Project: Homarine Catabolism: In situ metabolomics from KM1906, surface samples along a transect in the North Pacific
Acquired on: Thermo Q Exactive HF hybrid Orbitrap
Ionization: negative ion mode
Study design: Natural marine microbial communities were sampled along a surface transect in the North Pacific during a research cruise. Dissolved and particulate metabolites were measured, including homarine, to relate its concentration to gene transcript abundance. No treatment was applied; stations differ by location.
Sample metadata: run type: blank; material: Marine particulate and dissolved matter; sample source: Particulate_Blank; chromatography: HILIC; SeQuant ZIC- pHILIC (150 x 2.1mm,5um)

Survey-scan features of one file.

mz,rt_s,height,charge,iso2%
369.213,113,1.9e5,-,-
300.979,113,1.1e5,-,-
292.192,113,7.2e4,-,-
170.118,114,8.2e4,-,-
117.928,114,6.1e4,-,-
474.286,115,8.1e4,-,-
196.010,116,1.9e5,-,-
163.076,116,1.3e5,-,-
127.075,116,8.8e4,-,-
179.034,116,8.6e4,-,-
114.019,116,6.4e4,-,-
111.019,116,5.8e4,-,-
325.184,117,2.9e5,1,-
215.082,117,5.2e4,-,-
111.936,118,8.0e4,-,-
241.085,119,1.3e5,-,-
231.124,119,6.3e4,-,-
137.023,120,1.9e5,-,-
281.161,120,1.6e5,-,-
273.171,120,9.6e4,-,-
276.932,120,8.4e4,-,-
140.965,120,5.9e4,-,-
228.160,120,3.3e5,-,-
179.038,120,2.1e5,-,-
129.055,120,2.0e5,-,-
63.999,120,1.2e5,-,-
148.070,120,1.1e5,-,-
187.133,120,9.5e4,-,-
170.067,120,7.3e4,-,-
149.076,121,1.8e5,-,-
181.017,121,1.3e5,-,-
149.060,121,1.0e5,-,-
193.050,121,7.9e4,-,-
79.956,121,6.5e4,-,-
123.905,121,4.9e4,-,-
183.102,122,2.7e5,-,-
199.097,122,1.4e5,-,-
248.080,122,8.8e4,-,-
360.239,122,8.3e4,-,-
96.969,122,7.9e4,-,-
